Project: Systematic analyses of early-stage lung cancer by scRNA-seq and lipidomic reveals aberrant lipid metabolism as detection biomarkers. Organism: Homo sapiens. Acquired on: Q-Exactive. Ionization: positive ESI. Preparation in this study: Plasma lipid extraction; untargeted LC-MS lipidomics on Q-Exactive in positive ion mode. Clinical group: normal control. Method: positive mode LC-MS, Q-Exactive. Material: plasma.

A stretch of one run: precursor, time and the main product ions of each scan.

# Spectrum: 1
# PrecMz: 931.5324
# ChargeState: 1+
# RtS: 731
<86.0972, 0.10> <91.9303, 0.38> <124.9996, 0.07> <184.0742, 0.55>
<286.9910, 1.00> <653.5544, 0.05> <654.5593, 0.05> <793.2919, 0.04>
<903.9297, 0.04> <931.5271, 0.33>

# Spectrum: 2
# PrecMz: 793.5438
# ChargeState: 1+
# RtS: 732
<86.0972, 0.40> <91.9336, 0.08> <125.0003, 0.11> <146.9819, 0.24>
<184.0741, 1.00> <542.4934, 0.34> <543.4897, 0.11> <666.4822, 0.15>
<725.5557, 0.39> <726.5592, 0.11>

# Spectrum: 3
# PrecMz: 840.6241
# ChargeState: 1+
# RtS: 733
<60.0817, 0.04> <86.0972, 0.16> <91.9322, 0.04> <125.0002, 0.08>
<184.0738, 1.00> <782.5713, 0.18> <783.5707, 0.04>

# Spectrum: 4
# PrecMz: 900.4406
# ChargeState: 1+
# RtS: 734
<86.0972, 0.25> <125.0001, 0.12> <184.0739, 1.00> <185.0774, 0.04>

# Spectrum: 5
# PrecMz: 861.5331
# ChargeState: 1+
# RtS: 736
<86.0973, 0.54> <91.9292, 0.37> <146.9821, 0.26> <184.0741, 1.00>
<264.2684, 0.12> <542.4904, 0.53> <543.4988, 0.08> <666.4843, 0.12>
<725.5594, 0.69> <726.5653, 0.07>

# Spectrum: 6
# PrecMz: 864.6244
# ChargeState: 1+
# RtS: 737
<86.0972, 0.15> <125.0003, 0.08> <184.0738, 1.00> <603.5369, 0.04>
<806.5706, 0.16> <807.5765, 0.06>

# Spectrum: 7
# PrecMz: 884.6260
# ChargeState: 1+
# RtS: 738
<86.0972, 0.19> <91.9287, 0.06> <125.0001, 0.10> <184.0737, 1.00>
<185.0779, 0.04> <283.0197, 0.07> <826.5726, 0.18> <827.5719, 0.06>

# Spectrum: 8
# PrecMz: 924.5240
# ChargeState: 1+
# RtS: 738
<86.0972, 0.20> <91.9286, 0.05> <125.0002, 0.10> <184.0738, 1.00>
<185.0777, 0.07> <924.5207, 0.11>

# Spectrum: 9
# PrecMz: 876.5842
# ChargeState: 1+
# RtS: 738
<73.0293, 0.04> <86.0972, 0.28> <125.0003, 0.11> <146.9818, 0.03>
<184.0738, 1.00> <876.5901, 0.14>

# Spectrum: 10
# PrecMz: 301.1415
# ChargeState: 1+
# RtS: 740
<77.0437, 0.03> <89.0607, 0.04> <91.9303, 0.22> <106.0660, 0.15>
<301.1428, 1.00>

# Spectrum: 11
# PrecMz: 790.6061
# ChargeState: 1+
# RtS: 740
<60.0817, 0.04> <67.0552, 0.03> <86.0972, 0.18> <125.0004, 0.09>
<184.0738, 1.00> <185.0771, 0.04> <649.5211, 0.11> <650.5229, 0.03>
<732.5577, 0.14> <733.5585, 0.06>

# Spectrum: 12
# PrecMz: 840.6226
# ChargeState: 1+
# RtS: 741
<60.0818, 0.03> <86.0972, 0.16> <125.0003, 0.08> <184.0739, 1.00>
<782.5713, 0.15> <783.5750, 0.05>

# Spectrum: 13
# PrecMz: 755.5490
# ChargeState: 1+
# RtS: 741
<60.0817, 0.04> <86.0972, 0.22> <104.1077, 0.04> <125.0004, 0.10>
<146.9821, 0.05> <184.0738, 1.00> <737.5373, 0.07> <755.5386, 0.04>

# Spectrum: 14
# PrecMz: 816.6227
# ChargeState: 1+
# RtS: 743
<60.0818, 0.03> <86.0972, 0.17> <125.0003, 0.09> <184.0739, 1.00>
<185.0775, 0.03> <758.5709, 0.13> <759.5748, 0.04>

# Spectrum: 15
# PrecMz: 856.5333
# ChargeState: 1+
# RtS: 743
<60.0817, 0.03> <86.0972, 0.19> <125.0003, 0.10> <184.0738, 1.00>
<185.0775, 0.04> <784.5840, 0.06>

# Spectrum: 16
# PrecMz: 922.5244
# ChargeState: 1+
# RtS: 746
<86.0972, 0.19> <125.0003, 0.12> <184.0739, 1.00> <185.0772, 0.04>
<922.5282, 0.13>

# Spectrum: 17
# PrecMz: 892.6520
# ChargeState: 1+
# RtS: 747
<86.0972, 0.20> <91.9328, 0.04> <125.0002, 0.09> <184.0739, 1.00>
<185.0770, 0.04> <834.6033, 0.12> <835.6039, 0.06>

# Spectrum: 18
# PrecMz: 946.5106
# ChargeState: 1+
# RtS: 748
<86.0972, 0.27> <91.9290, 0.08> <91.9338, 0.06> <125.0006, 0.08>
<146.9821, 0.07> <184.0739, 1.00> <653.5068, 0.09> <654.5088, 0.05>
<805.3405, 0.06> <946.5064, 0.25>

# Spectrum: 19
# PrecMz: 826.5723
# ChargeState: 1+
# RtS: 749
<86.0972, 0.19> <91.9290, 0.06> <125.0004, 0.11> <184.0739, 1.00>
<185.0779, 0.04> <826.5701, 0.10>

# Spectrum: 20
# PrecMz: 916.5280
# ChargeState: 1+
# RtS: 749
<67.0552, 0.04> <86.0971, 0.27> <146.9820, 0.34> <184.0738, 1.00>
<185.0778, 0.05> <597.4873, 0.11> <598.4957, 0.06> <780.5554, 0.38>
<781.5510, 0.13> <784.5842, 0.04>

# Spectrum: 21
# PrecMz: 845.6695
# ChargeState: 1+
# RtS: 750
<60.0816, 0.03> <86.0972, 0.17> <125.0002, 0.09> <184.0739, 1.00>
<185.0775, 0.13> <186.0779, 0.06> <758.5712, 0.06> <786.5960, 0.08>
<787.6035, 0.04>

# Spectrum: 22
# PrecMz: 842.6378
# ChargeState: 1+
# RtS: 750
<60.0817, 0.04> <86.0972, 0.17> <125.0003, 0.09> <184.0738, 1.00>
<185.0775, 0.04> <784.5866, 0.14> <785.5884, 0.04>

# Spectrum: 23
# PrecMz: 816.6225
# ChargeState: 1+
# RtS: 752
<86.0972, 0.16> <125.0003, 0.08> <184.0738, 1.00> <758.5710, 0.17>
<759.5732, 0.06>

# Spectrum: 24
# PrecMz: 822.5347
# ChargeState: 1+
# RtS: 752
<86.0971, 0.28> <125.0003, 0.13> <184.0738, 1.00> <185.0773, 0.11>
<763.4606, 0.03>

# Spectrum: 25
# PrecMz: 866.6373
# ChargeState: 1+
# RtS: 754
<60.0817, 0.03> <86.0972, 0.16> <125.0002, 0.08> <184.0737, 1.00>
<808.5864, 0.16> <809.5908, 0.06>

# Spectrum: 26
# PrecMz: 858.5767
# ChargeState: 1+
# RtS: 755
<60.0816, 0.04> <86.0972, 0.21> <125.0002, 0.11> <184.0738, 1.00>
<185.0773, 0.04>

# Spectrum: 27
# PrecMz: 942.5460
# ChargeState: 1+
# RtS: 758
<86.0973, 0.33> <146.9820, 0.66> <184.0735, 0.34> <601.5147, 0.05>
<623.5020, 0.31> <624.5030, 0.05> <747.4863, 0.06> <806.4274, 0.05>
<806.5690, 1.00> <807.5787, 0.31>

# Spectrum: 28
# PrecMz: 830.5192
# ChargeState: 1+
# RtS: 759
<60.0817, 0.03> <86.0972, 0.27> <125.0003, 0.10> <146.9821, 0.13>
<184.0738, 1.00> <647.5004, 0.06> <771.4945, 0.04>

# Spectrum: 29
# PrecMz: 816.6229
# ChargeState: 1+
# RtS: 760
<60.0817, 0.03> <86.0972, 0.17> <125.0002, 0.08> <184.0738, 1.00>
<185.0772, 0.03> <758.5711, 0.16> <759.5754, 0.05>

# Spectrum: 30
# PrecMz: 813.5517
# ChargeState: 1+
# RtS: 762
<60.0817, 0.04> <86.0972, 0.21> <104.1074, 0.04> <125.0003, 0.12>
<184.0738, 1.00> <185.0774, 0.13> <186.0782, 0.06>

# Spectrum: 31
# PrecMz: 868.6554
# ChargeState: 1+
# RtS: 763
<86.0972, 0.17> <125.0003, 0.09> <184.0739, 1.00> <185.0777, 0.05>
<810.6011, 0.14> <811.6038, 0.05>

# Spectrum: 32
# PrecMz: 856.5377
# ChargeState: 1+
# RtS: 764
<71.0739, 0.03> <86.0972, 0.33> <125.0003, 0.12> <146.9821, 0.19>
<184.0738, 1.00> <185.0777, 0.07> <673.5184, 0.08> <797.5045, 0.06>

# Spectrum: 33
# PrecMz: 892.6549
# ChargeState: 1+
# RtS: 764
<86.0972, 0.16> <125.0003, 0.10> <184.0738, 1.00> <834.6022, 0.15>
<835.6063, 0.06>

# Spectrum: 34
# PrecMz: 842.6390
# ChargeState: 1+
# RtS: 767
<60.0817, 0.04> <86.0972, 0.17> <125.0002, 0.09> <184.0738, 1.00>
<185.0775, 0.04> <784.5861, 0.13> <785.5916, 0.04>

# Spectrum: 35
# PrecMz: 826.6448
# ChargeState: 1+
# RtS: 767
<60.0817, 0.03> <86.0973, 0.16> <125.0004, 0.08> <184.0739, 1.00>
<768.5909, 0.12> <769.5969, 0.04>

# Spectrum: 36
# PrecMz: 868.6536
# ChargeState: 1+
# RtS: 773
<86.0972, 0.17> <125.0003, 0.09> <184.0738, 1.00> <185.0777, 0.03>
<810.6025, 0.15> <811.6062, 0.06>

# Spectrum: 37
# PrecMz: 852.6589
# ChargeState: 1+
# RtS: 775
<60.0817, 0.03> <86.0972, 0.17> <91.9328, 0.04> <125.0000, 0.08>
<146.9818, 0.05> <184.0738, 1.00> <185.0776, 0.04> <783.5679, 0.04>
<794.6088, 0.15> <795.6050, 0.04>

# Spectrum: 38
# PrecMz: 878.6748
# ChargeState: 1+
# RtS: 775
<86.0972, 0.24> <88.1126, 0.04> <125.0003, 0.10> <184.0738, 1.00>
<820.6188, 0.13> <821.6182, 0.04>

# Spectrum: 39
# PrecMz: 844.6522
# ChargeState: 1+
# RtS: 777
<86.0972, 0.17> <125.0002, 0.09> <184.0737, 1.00> <185.0773, 0.04>
<786.6011, 0.14> <787.6035, 0.04>

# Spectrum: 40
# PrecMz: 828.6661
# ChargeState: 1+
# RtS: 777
<86.0972, 0.17> <125.0002, 0.09> <184.0738, 1.00> <185.0775, 0.05>
<770.6079, 0.13> <771.6063, 0.03>

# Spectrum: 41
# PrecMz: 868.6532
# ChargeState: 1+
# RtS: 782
<86.0972, 0.17> <125.0002, 0.09> <184.0737, 1.00> <810.6016, 0.15>
<811.6051, 0.05>

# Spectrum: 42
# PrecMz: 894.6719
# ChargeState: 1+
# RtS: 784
<86.0972, 0.20> <91.9297, 0.03> <125.0001, 0.10> <146.9824, 0.04>
<184.0738, 1.00> <185.0772, 0.03> <836.6176, 0.15> <837.6219, 0.05>

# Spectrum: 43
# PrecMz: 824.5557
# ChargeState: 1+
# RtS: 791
<60.0816, 0.04> <86.0972, 0.34> <88.1129, 0.04> <125.0004, 0.11>
<162.9563, 0.10> <184.0738, 1.00> <185.0776, 0.12> <236.1499, 0.05>
<765.4817, 0.06> <824.5486, 0.14>

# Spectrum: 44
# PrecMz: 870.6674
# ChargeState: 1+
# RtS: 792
<86.0972, 0.18> <125.0003, 0.09> <184.0738, 1.00> <185.0774, 0.04>
<812.6176, 0.15> <813.6223, 0.06>

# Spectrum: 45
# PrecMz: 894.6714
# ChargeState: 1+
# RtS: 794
<86.0972, 0.22> <91.9297, 0.03> <125.0004, 0.09> <184.0739, 1.00>
<185.0772, 0.03> <836.6169, 0.19> <837.6221, 0.08>

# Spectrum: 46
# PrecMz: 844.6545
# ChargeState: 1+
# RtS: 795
<60.0817, 0.03> <86.0972, 0.16> <125.0002, 0.08> <184.0737, 1.00>
<185.0774, 0.03> <786.6015, 0.15> <787.6055, 0.05>

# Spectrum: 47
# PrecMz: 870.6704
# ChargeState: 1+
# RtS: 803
<86.0972, 0.20> <125.0003, 0.07> <184.0739, 1.00> <185.0770, 0.04>
<812.6183, 0.14> <813.6250, 0.04>

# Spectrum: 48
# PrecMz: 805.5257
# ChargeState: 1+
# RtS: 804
<86.0972, 0.18> <91.9322, 0.16> <184.0739, 1.00> <317.2098, 0.09>
<349.2356, 0.27> <385.2126, 0.07> <421.1922, 0.16> <746.6069, 0.08>
<747.6129, 0.08> <805.5288, 0.09>

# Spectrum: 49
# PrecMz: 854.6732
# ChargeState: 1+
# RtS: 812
<86.0972, 0.18> <91.9322, 0.09> <125.0002, 0.08> <184.0738, 1.00>
<796.6176, 0.13>

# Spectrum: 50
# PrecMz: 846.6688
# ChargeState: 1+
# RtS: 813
<86.0972, 0.15> <125.0003, 0.08> <184.0739, 1.00> <185.0775, 0.04>
<788.6176, 0.15> <789.6202, 0.05>

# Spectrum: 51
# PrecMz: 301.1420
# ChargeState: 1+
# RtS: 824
<91.9334, 0.04> <106.0658, 0.05> <111.9265, 0.01> <301.1421, 1.00>

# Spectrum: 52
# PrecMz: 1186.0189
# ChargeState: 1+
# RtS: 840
<91.9300, 0.14> <591.4968, 0.41> <592.4974, 0.11> <617.5123, 1.00>
<618.5159, 0.22> <835.6685, 0.03>

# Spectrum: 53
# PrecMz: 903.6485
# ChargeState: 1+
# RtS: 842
<86.0972, 0.41> <125.0003, 0.06> <146.9821, 0.27> <184.0739, 1.00>
<652.6012, 0.78> <653.6024, 0.08> <753.6868, 0.06> <776.5892, 0.21>
<835.6714, 0.90> <836.6697, 0.39>

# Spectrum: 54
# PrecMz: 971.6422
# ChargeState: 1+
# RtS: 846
<86.0972, 0.25> <91.9271, 0.17> <91.9335, 0.36> <146.9820, 0.30>
<586.8659, 0.06> <652.6002, 0.50> <653.6060, 0.11> <776.5876, 0.12>
<835.6707, 1.00> <836.6652, 0.35>

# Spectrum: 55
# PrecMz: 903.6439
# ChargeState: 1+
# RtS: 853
<86.0973, 0.33> <125.0004, 0.13> <146.9821, 0.12> <184.0737, 1.00>
<185.0774, 0.07> <652.6033, 0.26> <653.5978, 0.03> <776.5919, 0.03>
<835.6662, 0.34> <836.6671, 0.13>

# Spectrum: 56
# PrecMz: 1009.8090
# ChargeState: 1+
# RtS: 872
<91.9269, 0.04> <91.9331, 0.14> <301.1408, 0.09> <413.2672, 1.00>
<414.2728, 0.15> <619.5305, 0.39> <620.5320, 0.13> <937.7354, 0.08>
<938.7495, 0.04>

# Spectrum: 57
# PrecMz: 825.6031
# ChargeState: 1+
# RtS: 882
<59.0613, 1.00> <86.0972, 0.04> <91.9308, 0.10> <184.0736, 0.14>
<317.2096, 0.04> <331.2247, 0.08>

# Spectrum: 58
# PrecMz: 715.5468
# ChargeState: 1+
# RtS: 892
<71.9522, 0.04> <90.9774, 0.19> <91.9318, 0.04> <647.5599, 1.00>
<648.5637, 0.31>

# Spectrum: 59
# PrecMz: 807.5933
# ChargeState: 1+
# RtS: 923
<59.0613, 1.00> <91.9289, 0.04> <184.0738, 0.12> <771.5404, 0.15>
<772.5463, 0.04>

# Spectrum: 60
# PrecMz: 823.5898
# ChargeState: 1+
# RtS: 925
<59.0613, 1.00> <159.1171, 0.07> <317.2086, 0.09> <367.3389, 0.05>
<369.3512, 0.12> <389.1635, 0.08> <399.3630, 0.26> <400.3664, 0.05>
<787.5167, 0.22> <788.5172, 0.10>

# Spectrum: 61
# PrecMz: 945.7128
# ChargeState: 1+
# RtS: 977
<88.1128, 1.00> <89.1161, 0.20> <877.7275, 0.17> <878.7260, 0.07>
<945.7213, 0.03>

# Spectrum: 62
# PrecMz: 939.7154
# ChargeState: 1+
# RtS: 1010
<80.9487, 1.00> <91.9275, 0.11> <91.9337, 0.19> <95.0865, 0.04>
<265.7836, 0.04> <316.7908, 0.04> <454.8249, 0.05> <594.3806, 0.04>
<881.7606, 0.62> <882.7687, 0.26>

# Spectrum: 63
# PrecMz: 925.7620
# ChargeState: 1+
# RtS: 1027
<88.1129, 1.00> <89.1162, 0.21> <91.9292, 0.05> <96.0061, 0.03>
<268.7350, 0.04> <536.2516, 0.04> <673.6302, 0.05> <700.4185, 0.04>
<857.7543, 0.08> <925.7593, 0.82>
